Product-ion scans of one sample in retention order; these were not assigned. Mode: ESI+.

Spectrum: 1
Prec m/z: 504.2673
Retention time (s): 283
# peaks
135.0071[1035]
240.0113[1363]
249.9254[1136]
251.2454[1338]
277.0955[959]
282.9065[934]
296.9173[1363]
364.3326[1262]
369.1690[1692]
390.3187[1035]
391.3416[1288]
393.7942[757]
401.2579[1666]
404.0053[429]
412.2351[1288]
441.3397[1262]
442.3771[480]
442.4567[555]
447.1829[859]
468.2342[1262]
486.2650[1010]
486.4055[631]
487.2480[1237]
488.2873[707]
502.3515[1439]
502.4473[4772]
504.2613[9999]

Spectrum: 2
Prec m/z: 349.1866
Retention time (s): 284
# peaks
119.0881[1798]
135.0002[1451]
141.1313[1640]
156.0512[757]
163.0035[1199]
163.9934[2082]
171.0301[1577]
172.9196[1672]
181.0794[788]
191.0165[1514]
200.9735[1734]
202.9306[1577]
203.1036[1640]
204.9342[1041]
205.0796[1734]
208.0371[1324]
212.9310[1514]
222.9252[1609]
235.0670[1041]
246.1050[1388]
253.0801[1514]
253.8833[1893]
255.1215[1324]
258.0735[1483]
306.8864[1734]
308.2091[1545]
343.0682[1230]
349.1819[9999]

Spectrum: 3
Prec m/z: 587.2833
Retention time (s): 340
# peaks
151.0745[1226]
168.0681[1462]
172.0910[1132]
172.1223[1155]
173.0795[5849]
175.0801[1014]
220.9920[1037]
226.9547[1250]
271.1678[1132]
282.9105[802]
288.9258[1203]
298.8822[1014]
324.8921[944]
333.2059[1981]
345.1023[1273]
346.9459[1132]
347.1201[1061]
404.8499[849]
437.1919[9999]
438.2006[2524]
439.2101[920]
440.2367[944]
502.8392[920]
505.1804[920]
506.8547[1510]
510.7242[1132]
514.8524[873]
584.1230[1250]

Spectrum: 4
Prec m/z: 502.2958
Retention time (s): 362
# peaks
105.0669[1720]
119.0826[1847]
133.0991[1847]
147.1183[2197]
155.0080[1815]
157.0944[1465]
158.9708[1847]
161.1274[1752]
173.0217[1910]
189.1724[1528]
203.1034[1688]
203.1808[2484]
205.1934[1496]
224.9263[1878]
236.8981[1592]
243.2315[2007]
245.2220[3344]
253.8006[2038]
270.2115[1528]
314.9500[1592]
321.8677[2102]
326.1809[2452]
330.2741[1625]
331.2939[2134]
361.2781[9999]
373.1678[1528]
389.0220[1656]
435.2478[1720]

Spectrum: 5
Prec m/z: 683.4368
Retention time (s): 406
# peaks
132.9845[942]
158.9658[962]
174.2202[621]
220.9360[1182]
228.9560[681]
232.1743[982]
262.9174[782]
299.1371[1022]
326.8898[641]
350.8978[1082]
351.8864[1564]
372.1580[902]
372.1964[1022]
394.8735[1343]
398.9017[801]
404.2858[742]
405.2507[762]
430.8629[1022]
464.8406[681]
479.8096[982]
497.1923[962]
516.2761[701]
532.2656[922]
545.3526[621]
546.3569[982]
552.9637[821]
645.7692[821]
683.4380[9999]

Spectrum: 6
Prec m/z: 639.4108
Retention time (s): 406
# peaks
129.9882[1000]
221.1609[1452]
222.1445[1119]
226.1101[952]
250.2498[1119]
265.9596[1333]
277.1819[1000]
280.9019[1262]
297.2366[1142]
305.9215[1047]
331.8452[952]
350.9537[1071]
353.9202[976]
358.1523[1262]
362.2012[1142]
364.9524[1310]
366.8787[1071]
371.1873[1071]
375.2010[1405]
388.9363[1142]
462.3424[1357]
485.1646[1000]
554.3077[1071]
565.7426[976]
579.3522[1095]
586.3718[1500]
598.1944[1071]
639.4081[9999]

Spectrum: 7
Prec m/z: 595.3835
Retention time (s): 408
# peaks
153.0871[1125]
158.9661[800]
159.2020[775]
192.1102[925]
200.9511[825]
250.1807[1075]
279.0539[1700]
283.1279[1274]
288.9169[1125]
300.9090[1050]
322.8223[900]
324.9031[1125]
352.9288[1075]
367.2067[1050]
378.8955[1350]
380.1789[1525]
392.8869[1100]
415.2353[950]
436.8988[1324]
447.3097[1374]
463.5630[875]
473.3580[775]
489.3734[775]
517.3531[825]
592.3727[950]
592.7070[900]
593.3757[1000]
595.3777[9999]

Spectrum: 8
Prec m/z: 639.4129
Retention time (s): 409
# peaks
149.0997[1152]
158.9595[1196]
226.9519[870]
236.9322[1108]
270.3102[1326]
285.1541[891]
288.9237[891]
290.8891[1196]
292.9088[1000]
298.8997[1022]
303.1537[1022]
312.0892[1044]
337.8797[1174]
353.1382[1022]
353.9234[1174]
357.1590[1087]
363.9267[1130]
365.1312[870]
365.8845[870]
388.8265[848]
460.7863[848]
475.2434[1044]
521.1806[870]
561.4026[1500]
573.3848[1413]
577.2179[1174]
579.3524[978]
639.4095[9999]

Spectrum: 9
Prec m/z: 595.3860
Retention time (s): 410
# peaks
104.1062[1546]
118.0523[1000]
148.9346[887]
158.9661[1000]
184.0860[887]
226.0145[773]
236.9198[1170]
301.1404[698]
306.9355[1189]
318.1196[811]
322.2541[962]
330.9179[1019]
334.0496[849]
336.0605[868]
376.3123[1000]
378.8607[868]
392.8633[698]
392.9028[981]
413.1980[717]
424.8817[811]
460.8675[698]
489.2458[660]
525.2914[773]
532.3530[773]
533.3685[641]
549.2264[698]
585.6013[660]
595.3823[9999]

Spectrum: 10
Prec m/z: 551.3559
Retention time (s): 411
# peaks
158.9559[934]
171.0587[854]
173.1212[585]
184.0725[3718]
194.9283[886]
236.9289[1044]
258.1023[554]
262.9289[997]
267.1193[823]
271.3153[918]
292.9051[680]
318.9077[743]
329.0629[554]
349.1476[585]
350.2193[601]
350.8902[712]
365.0623[601]
369.3374[902]
371.3903[759]
375.2470[1044]
401.2235[949]
430.8626[997]
475.8461[601]
497.7734[601]
545.9565[1012]
546.3054[807]
549.3517[743]
551.3536[9999]

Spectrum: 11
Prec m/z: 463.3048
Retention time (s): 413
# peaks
107.9671[1116]
142.0573[1056]
158.9584[704]
173.0819[685]
175.9581[489]
180.9455[450]
186.0840[1330]
194.9339[861]
214.1437[1037]
226.1040[920]
256.9016[724]
268.9341[783]
270.3361[861]
337.1518[959]
348.2371[1056]
356.1737[509]
360.8500[900]
377.2003[920]
391.3181[900]
411.1289[1076]
460.5210[568]
461.2516[1056]
463.3010[9999]

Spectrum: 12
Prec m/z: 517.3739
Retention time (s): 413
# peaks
130.0835[911]
172.9536[823]
200.9622[753]
204.9827[630]
217.1217[683]
220.9270[1033]
233.0635[753]
248.9354[945]
250.9207[771]
270.3132[543]
281.0986[578]
282.9066[630]
307.0781[788]
322.1429[858]
323.0616[981]
324.8921[735]
328.9944[1016]
332.2294[648]
333.2458[683]
334.8864[683]
339.1133[718]
360.2530[665]
403.2258[858]
449.1632[788]
469.1453[771]
506.8279[753]
515.3492[578]
517.3724[9999]

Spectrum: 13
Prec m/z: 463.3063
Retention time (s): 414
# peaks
158.9610[1382]
228.2098[1544]
242.9278[1437]
262.9304[1544]
309.8185[1165]
316.9527[1544]
324.8958[1355]
331.0336[1437]
337.1703[1599]
349.3077[704]
351.2035[651]
369.2879[894]
391.1727[1246]
399.3033[1463]
428.8287[1517]
447.2927[1111]
456.9153[1138]
460.3120[1761]
461.2989[894]
461.3758[1030]
463.3045[9999]

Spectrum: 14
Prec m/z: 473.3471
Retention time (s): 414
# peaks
135.0488[721]
168.9388[477]
181.0875[391]
200.9482[587]
242.9185[318]
246.9113[489]
262.9271[416]
267.1097[550]
267.9202[526]
272.9110[232]
274.9136[562]
294.9012[648]
300.8502[428]
303.1293[452]
305.1597[709]
335.2108[562]
387.3326[562]
407.1720[526]
409.1784[464]
409.2065[232]
413.3394[501]
432.8688[501]
457.3109[379]
470.8023[208]
473.3456[9999]

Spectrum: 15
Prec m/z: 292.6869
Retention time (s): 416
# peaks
104.1066[6596]
112.9904[8632]
115.9618[2158]
118.9251[2199]
136.9314[2490]
139.0301[2988]
146.0099[3029]
149.0387[2905]
154.9371[2241]
162.9447[2116]
178.0524[2656]
180.9580[2656]
181.0310[2614]
184.0731[9999]
192.9589[2407]
198.9682[2407]
199.9617[2490]
208.0063[2116]
210.9688[4606]
228.9780[4772]
245.1303[2946]
254.9906[5478]
256.1682[2324]
256.2064[2863]
270.0381[2739]
274.7812[2656]
275.1871[3859]
284.1798[2490]

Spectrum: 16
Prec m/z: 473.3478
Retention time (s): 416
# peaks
104.1245[1428]
181.1542[517]
187.0271[1338]
200.9479[1338]
202.9191[608]
254.9052[1854]
293.2183[1489]
339.2560[1367]
351.1209[1701]
355.1600[942]
415.2913[1216]
433.2740[1489]
447.0943[851]
448.8297[821]
451.2573[1094]
473.3415[9999]

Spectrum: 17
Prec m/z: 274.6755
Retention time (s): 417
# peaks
104.1046[6821]
112.9900[3886]
114.9844[1802]
118.9251[2226]
122.0951[1731]
125.0040[3852]
125.0352[1943]
136.9293[3462]
149.9854[1943]
154.9467[1908]
158.0437[2333]
162.9451[2651]
170.0787[1731]
180.9576[3322]
184.0729[9999]
185.0782[2156]
192.9617[3181]
198.9683[1731]
199.1324[1908]
210.9682[4841]
213.9514[1802]
216.9818[2156]
222.0108[1872]
226.0170[2333]
240.0525[2085]
258.0575[2014]
259.1134[1731]
270.0432[1837]

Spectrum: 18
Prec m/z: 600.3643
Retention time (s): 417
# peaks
104.1059[5248]
105.1126[722]
146.9855[984]
219.1319[525]
220.9386[696]
226.9485[577]
254.0702[696]
288.0241[630]
347.7208[866]
372.9449[538]
409.8503[538]
429.2775[525]
451.2522[1116]
453.2660[656]
473.2981[9999]
474.3040[3122]
475.3107[827]
477.9145[551]
495.2834[551]
506.3123[525]
532.3723[7675]
532.5770[525]
533.3784[2573]
534.3754[525]
545.1799[525]
565.8411[735]
587.3738[656]
598.3395[512]

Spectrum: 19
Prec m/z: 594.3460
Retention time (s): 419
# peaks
104.1070[9999]
180.9508[2380]
216.9662[1575]
220.9298[3698]
226.9486[2344]
232.0922[2197]
242.9803[1794]
259.9856[1575]
280.9417[1794]
286.0147[2051]
312.3315[1941]
323.9994[1794]
324.8884[2453]
333.1654[1538]
337.1553[1758]
388.8535[1611]
420.8337[1575]
445.2616[1648]
451.2510[1538]
451.2956[2783]
481.2269[1941]
489.2559[1794]
513.8862[2051]
531.3471[1648]
566.3859[1758]
577.0880[2014]
581.2308[1867]
594.3497[2856]

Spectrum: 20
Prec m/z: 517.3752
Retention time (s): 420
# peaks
90.9092[345]
101.0183[707]
105.1136[576]
155.0033[740]
158.9644[855]
165.0855[1069]
223.0940[1036]
226.9501[1496]
232.0886[1003]
243.9392[510]
273.1106[707]
292.7135[312]
298.9028[937]
324.8947[921]
362.0408[625]
363.1512[559]
401.8551[543]
429.2889[444]
431.2994[904]
439.2923[855]
457.3221[1069]
473.2950[806]
512.2351[378]
515.2664[592]
515.3095[806]
515.3432[740]
517.3702[9999]

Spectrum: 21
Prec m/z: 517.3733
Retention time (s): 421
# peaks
104.1061[1510]
107.9649[1843]
133.0830[1117]
145.8752[1571]
150.1242[1208]
178.9563[1148]
200.9507[1178]
232.9447[1148]
243.9495[1208]
259.0460[1601]
272.9434[1178]
283.1507[1389]
316.9167[1178]
334.8786[1238]
345.2349[1389]
361.9013[1148]
368.1980[997]
370.8684[1329]
381.3080[967]
381.8679[1178]
402.0751[1238]
429.2747[1088]
450.1754[936]
454.0474[1027]
498.3235[1299]
514.4231[1903]
515.2988[1208]
517.3675[9999]

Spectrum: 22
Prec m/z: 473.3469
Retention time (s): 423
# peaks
150.0125[613]
165.8236[333]
173.0822[280]
195.8161[893]
254.9281[473]
259.0788[1033]
280.1589[665]
305.9080[945]
317.0700[298]
345.1768[788]
382.1063[630]
385.1897[578]
387.3174[665]
406.1651[701]
425.1692[1208]
457.3157[928]
463.4948[560]
470.5308[630]
471.2002[718]
471.2304[945]
471.3168[735]
471.3471[788]
473.3469[9999]

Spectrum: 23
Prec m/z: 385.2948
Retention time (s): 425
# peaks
105.0362[1341]
159.1189[1244]
194.8893[1732]
204.9141[585]
214.9072[732]
222.9370[903]
226.9484[1317]
258.1148[1024]
272.9203[805]
279.1032[829]
282.2439[1317]
287.1182[1122]
328.1570[1390]
341.3265[878]
385.2914[9999]

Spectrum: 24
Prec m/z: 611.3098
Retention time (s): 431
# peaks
104.1092[1094]
135.0029[902]
200.9538[672]
205.8903[768]
267.1103[787]
277.1394[595]
288.9175[883]
308.8951[787]
337.1308[748]
352.9070[710]
354.1681[710]
360.8851[902]
406.2377[614]
410.8516[806]
421.2474[864]
428.8338[672]
430.2568[806]
449.2235[959]
459.8520[1362]
461.3489[883]
465.2665[710]
485.2972[1113]
502.8629[710]
509.0135[768]
550.7956[806]
571.1435[672]
608.4415[652]
611.3080[9999]

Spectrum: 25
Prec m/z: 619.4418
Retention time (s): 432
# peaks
121.0596[1020]
194.9342[1001]
205.1568[983]
226.9550[890]
243.9526[1058]
262.9144[983]
288.9272[1113]
300.9091[853]
319.1143[1058]
323.2695[983]
327.1455[1503]
328.9478[779]
329.8291[872]
330.2377[890]
330.9206[779]
335.1782[1039]
346.8722[779]
350.1826[872]
350.9129[890]
373.1955[1076]
377.1660[816]
429.1568[890]
429.9672[1150]
443.1442[816]
502.2019[705]
532.8445[760]
617.3237[723]
619.4357[9999]

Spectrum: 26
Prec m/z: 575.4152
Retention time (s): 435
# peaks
104.1065[976]
111.0433[994]
167.0174[829]
173.0953[1289]
200.9456[552]
203.1039[755]
243.9465[773]
264.1422[1013]
288.9307[829]
304.9063[921]
317.0452[810]
321.1477[644]
336.8711[737]
372.1584[847]
372.8997[737]
387.1647[644]
403.2425[773]
407.8394[847]
423.4843[700]
436.9033[810]
463.3062[1086]
485.2923[681]
488.3484[681]
514.3566[552]
530.2753[663]
533.3227[516]
568.8147[479]
575.4124[9999]

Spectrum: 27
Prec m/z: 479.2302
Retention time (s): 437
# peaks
123.0760[1514]
123.1113[1842]
135.0004[1710]
177.1166[1514]
194.9481[2368]
202.9111[1875]
223.2585[888]
272.9639[1250]
291.0896[921]
306.3049[625]
310.8566[1546]
343.2236[1448]
347.1541[987]
386.1824[1415]
391.2164[1151]
410.2826[1020]
415.1747[921]
421.2429[1415]
433.2378[724]
464.8711[1316]
476.3150[1448]
476.3463[2138]
477.3241[2467]
477.3561[1184]
479.2309[9999]

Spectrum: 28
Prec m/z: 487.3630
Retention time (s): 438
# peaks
158.9659[8386]
184.0723[9353]
191.1073[7254]
200.9529[7900]
211.1430[7740]
212.9194[6613]
217.1102[7900]
269.1169[7254]
277.9808[7740]
280.8884[7900]
282.9066[8226]
298.8856[6613]
300.9202[9999]
302.1009[6452]
316.1310[6452]
356.8350[8060]
365.1460[8226]
389.4268[9999]
394.8614[7419]
396.2428[8386]
401.1663[6933]
413.2501[9032]
419.1738[7900]
420.1646[9839]
429.2119[6613]
465.2523[6287]
470.8236[7740]
485.3879[8867]

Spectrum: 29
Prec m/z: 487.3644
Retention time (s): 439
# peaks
136.0521[468]
136.9357[329]
175.8949[867]
181.1196[953]
222.9372[503]
242.9247[676]
273.1477[797]
278.9075[918]
283.2048[520]
293.2084[1040]
315.1377[884]
326.9185[988]
335.9070[901]
349.1924[988]
363.2434[710]
367.1798[607]
367.2141[867]
368.2064[1178]
370.8575[710]
412.1425[676]
420.0342[364]
427.2558[607]
460.8159[641]
466.2790[676]
469.2921[710]
482.4025[537]
487.3598[9999]

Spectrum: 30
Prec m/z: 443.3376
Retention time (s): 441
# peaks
127.0058[670]
158.9308[398]
158.9634[579]
160.9873[432]
161.0529[511]
168.9336[670]
171.1212[454]
178.9566[784]
182.0905[443]
210.9291[659]
211.0592[523]
226.9488[443]
253.9119[614]
298.8961[477]
310.8737[341]
311.1335[500]
341.2424[352]
343.2674[386]
359.2641[545]
373.2298[375]
390.1263[432]
393.1234[523]
404.9301[511]
409.2547[682]
441.1309[375]
441.1685[454]
441.2814[545]
443.3343[9999]

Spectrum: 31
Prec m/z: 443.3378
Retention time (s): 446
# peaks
168.9828[808]
174.9591[1157]
220.9241[437]
226.9488[1092]
236.9229[742]
250.0861[699]
259.9409[1462]
292.2312[568]
328.9259[590]
371.1910[873]
374.2302[1092]
426.2157[1005]
441.2230[1113]
441.2773[808]
443.3369[9999]

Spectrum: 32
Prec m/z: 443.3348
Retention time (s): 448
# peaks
110.0348[989]
194.9288[1122]
209.9940[779]
220.9393[456]
283.1148[1122]
303.1714[950]
331.2514[1197]
332.9886[837]
339.2680[1197]
369.1776[798]
370.1878[760]
371.1725[589]
379.1749[1045]
383.1458[703]
385.1859[856]
396.1089[723]
419.1707[646]
441.2362[1141]
441.2780[856]
441.5247[418]
443.3360[9999]

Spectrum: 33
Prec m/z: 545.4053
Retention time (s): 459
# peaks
128.9487[806]
135.0025[1008]
209.0717[1048]
235.1310[705]
253.1006[746]
253.2558[524]
257.9264[907]
266.9632[846]
272.9115[927]
290.1662[1149]
344.1896[504]
349.1810[867]
378.3302[746]
388.8535[786]
399.1638[1189]
401.3177[846]
408.8560[585]
431.3253[907]
481.2488[948]
487.3048[1311]
529.2574[1512]
542.7248[726]
542.7711[464]
543.2952[1069]
545.4019[9999]

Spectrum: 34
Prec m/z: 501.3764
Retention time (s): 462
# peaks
90.9778[822]
158.9619[1836]
168.0372[344]
172.0284[593]
226.9517[1395]
234.9236[746]
262.9269[918]
264.1611[1415]
287.1097[822]
298.8891[841]
363.1863[879]
367.8893[574]
371.2752[612]
378.3259[746]
381.1181[784]
388.8850[765]
395.2134[841]
401.2341[765]
424.9386[459]
435.2111[631]
439.2101[841]
443.3196[746]
444.2419[1013]
445.2660[726]
485.3616[631]
499.2354[554]
501.3743[9999]

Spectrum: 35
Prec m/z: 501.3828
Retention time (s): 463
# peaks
158.9619[9999]
194.9397[3124]
209.0863[4269]
220.9360[4792]
226.9515[5207]
230.9146[5101]
248.9168[5101]
262.2532[5207]
263.9285[6248]
279.9156[4792]
296.8525[4062]
299.2025[2811]
330.9070[5000]
333.2134[4894]
352.8167[5833]
353.7106[3332]
353.8941[1771]
363.1981[4373]
364.1127[4686]
365.2719[2500]
385.2362[4792]
428.2274[4269]
485.1910[4166]
499.2536[2917]

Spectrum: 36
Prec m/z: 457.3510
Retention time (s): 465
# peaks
107.9650[5999]
115.0827[5109]
194.9311[3666]
231.2713[3775]
282.8932[4000]
290.8887[3332]
295.1951[5331]
313.2029[9999]
314.2090[3223]
331.2195[4553]
332.2221[5000]
344.8693[3666]
369.2379[6664]
382.1795[2333]
385.1733[5331]
389.2618[3888]
393.2061[4110]
415.2470[4887]
416.0422[3775]
441.3230[4665]
454.6630[4000]
455.3422[2111]

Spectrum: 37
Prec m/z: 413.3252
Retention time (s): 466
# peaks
135.0533[2661]
149.0218[1517]
287.1230[1368]
295.1951[995]
296.2010[1169]
331.1998[2512]
349.2292[1493]
367.2023[771]
367.3129[1865]
396.4406[1940]
397.2613[1294]
410.2816[771]
411.2053[1094]
413.3273[9999]

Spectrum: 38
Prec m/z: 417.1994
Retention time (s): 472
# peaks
129.9857[980]
133.9223[665]
150.1413[795]
151.1232[591]
181.0149[998]
188.9096[1072]
207.0935[629]
235.2498[481]
283.0067[629]
306.1786[573]
329.2177[665]
339.9453[776]
344.0231[499]
349.1676[795]
349.2120[9999]
350.2217[665]
350.3791[370]
351.1952[665]
373.3907[610]
373.6522[481]
414.3407[980]
415.3276[647]

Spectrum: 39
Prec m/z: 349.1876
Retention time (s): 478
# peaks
124.9529[8304]
124.9951[7965]
198.0219[6610]
209.1349[9999]
240.0513[7287]
295.1024[3389]
347.2496[9491]

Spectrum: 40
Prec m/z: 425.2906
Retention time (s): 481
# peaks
90.9739[1188]
127.1088[1658]
153.1311[1188]
189.0191[1271]
207.1364[1684]
220.9362[1712]
255.1211[1520]
277.1813[994]
288.9230[1354]
301.1357[1326]
363.2124[1271]
366.1616[1105]
367.3011[1603]
380.3914[1160]
423.2168[1215]
423.2659[1380]
425.2881[9999]

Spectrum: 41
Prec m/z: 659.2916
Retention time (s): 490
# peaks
107.0532[1232]
129.9883[1597]
158.9687[1261]
216.9285[1092]
226.9559[1681]
295.1065[1120]
300.9161[1372]
308.8633[924]
321.9042[1737]
360.8884[1316]
376.2275[980]
384.1669[1653]
388.8542[924]
391.1534[980]
393.1791[1036]
396.8894[1289]
399.2321[784]
434.8839[1568]
456.8348[2073]
457.9883[980]
473.9170[924]
489.2416[812]
495.2599[1848]
509.6507[980]
532.4048[1120]
558.8484[1149]
615.3828[1008]
659.2886[9999]

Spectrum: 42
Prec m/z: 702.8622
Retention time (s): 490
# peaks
129.9883[685]
173.0717[685]
198.9704[721]
216.9226[931]
217.0927[843]
226.9506[2934]
228.9683[756]
294.9425[826]
336.9258[914]
363.2305[1019]
424.9183[668]
430.9212[1300]
431.1691[685]
438.2937[879]
475.1179[843]
489.9594[809]
502.8400[791]
542.8787[826]
658.9297[738]
659.2889[9999]
659.3672[897]
660.2816[3235]
660.5552[879]
661.3068[2759]
662.2774[1019]
663.7303[756]
677.2885[1037]
682.2438[843]

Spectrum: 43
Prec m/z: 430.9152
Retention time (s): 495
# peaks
90.9767[1490]
107.0799[1423]
158.9662[9999]
168.9312[563]
200.9653[2020]
219.1236[1722]
226.9460[530]
227.0659[1854]
240.0857[1589]
263.1629[1457]
301.0748[1655]
311.3002[1953]
369.2308[1390]
428.2934[1225]
428.3461[1258]
429.3157[1457]

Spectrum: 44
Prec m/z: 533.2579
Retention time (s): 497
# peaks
129.0550[893]
173.0793[1027]
176.9919[950]
219.1262[912]
226.9517[837]
229.0793[1027]
237.1136[1045]
259.0496[1350]
262.9264[3156]
263.1206[1045]
267.2299[875]
295.2189[912]
401.3019[760]
409.2224[837]
432.2477[837]
471.3204[817]
477.2668[912]
505.2662[1312]
506.2590[989]
514.2384[931]
515.2466[3440]
516.2484[3935]
517.2440[1141]
518.2221[779]
518.2900[912]
530.4073[875]
531.3951[893]
533.2549[9999]

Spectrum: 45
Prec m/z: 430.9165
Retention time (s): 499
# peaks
90.9815[1980]
135.0833[1716]
158.9656[5873]
226.9500[9999]
227.9509[1221]
265.9104[1650]
278.9203[1749]
294.9177[1452]
301.2122[2311]
302.2121[528]
368.8972[1188]
373.3061[1286]
387.2379[1617]
388.6844[957]
408.0552[1023]
411.2938[660]
428.3418[1155]
429.2885[2079]
429.3886[561]

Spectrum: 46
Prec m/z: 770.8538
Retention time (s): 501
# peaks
158.9643[1782]
184.0690[1722]
221.1746[876]
226.9496[9999]
227.9503[1752]
259.1387[1178]
264.0922[936]
270.9734[1389]
294.9340[1631]
338.0464[1178]
362.9282[2206]
365.8865[1329]
369.3474[936]
407.2625[1843]
411.1959[906]
430.9155[4047]
437.2004[1843]
498.8980[1571]
542.8619[1481]
555.2380[1117]
569.1580[1571]
574.7982[1299]
587.7675[1057]
625.1976[906]
699.4282[1782]
700.4075[1148]
768.1115[1360]
768.5197[1057]

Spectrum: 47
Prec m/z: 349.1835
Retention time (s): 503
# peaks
151.1525[1439]
198.9974[1203]
289.2715[1061]
305.1590[1321]
349.1825[9999]

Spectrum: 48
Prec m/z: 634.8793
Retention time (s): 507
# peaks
129.9837[929]
158.9648[2154]
200.9511[680]
226.9523[9999]
229.9841[884]
275.1183[1202]
278.1338[1066]
294.9286[793]
302.2223[726]
307.1412[1247]
327.2283[1224]
333.4097[839]
353.2579[1315]
353.2879[975]
362.9251[1473]
373.1993[1066]
411.8923[1043]
428.1492[839]
430.8548[680]
521.8260[1338]
523.8738[771]
547.1948[726]
567.1448[476]
569.8448[544]
570.4768[1610]
570.5101[726]
631.4314[748]
633.3081[612]

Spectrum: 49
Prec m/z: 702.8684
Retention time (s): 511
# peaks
45.9063[1452]
109.0226[1537]
158.9639[1871]
173.0772[1927]
175.0807[1787]
226.9516[6230]
227.9549[1201]
229.9514[922]
236.9051[1173]
268.1653[1368]
277.8921[1452]
293.1309[1787]
305.1779[1424]
309.1996[1033]
343.9176[1620]
347.1694[1089]
357.0844[1537]
362.9289[9999]
363.9287[1704]
423.1205[1537]
430.9206[1368]
431.0541[1340]
476.0301[978]
549.2603[1760]
566.8191[1145]
586.8553[1285]
699.4753[1229]
701.3557[950]

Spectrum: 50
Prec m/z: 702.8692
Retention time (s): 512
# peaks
174.9483[896]
184.0722[835]
224.9203[855]
226.9496[9999]
228.9496[1161]
242.9181[876]
245.0132[998]
283.0169[1039]
294.9349[835]
336.9286[978]
347.1610[896]
360.9064[1405]
362.9256[1588]
363.8880[1181]
364.2792[835]
364.9404[855]
372.1574[876]
378.9220[876]
430.9128[957]
498.8916[794]
500.8593[876]
560.8389[1161]
571.9455[1120]
595.8885[835]
615.4547[815]
654.9596[794]
674.7773[1100]
700.5466[1039]

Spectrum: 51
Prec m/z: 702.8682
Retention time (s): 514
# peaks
124.9952[1367]
158.9660[3830]
165.0860[1975]
226.9517[9999]
252.8696[1459]
270.9713[1307]
289.1400[1885]
294.9331[1946]
313.2432[2066]
342.0958[1094]
343.8907[1064]
347.2907[1094]
362.9234[3100]
363.9302[1732]
377.2583[1915]
397.2616[1367]
430.9081[1520]
435.3814[1125]
437.2146[1489]
443.9232[1185]
447.9157[1277]
521.8574[1033]
546.3892[1338]
567.8649[1581]
573.8896[1125]
693.7740[1064]
699.9628[1307]
700.4683[1094]

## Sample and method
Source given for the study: Scleractinia
Instrument: maXis
Preparation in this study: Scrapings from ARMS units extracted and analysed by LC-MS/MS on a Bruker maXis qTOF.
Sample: setting: coral reef with pH gradient, Papua New Guinea; method: maXis qTOF LC-MS; material: ARMS unit scrapings
Data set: Papua New Guinea pH gradient ARMS
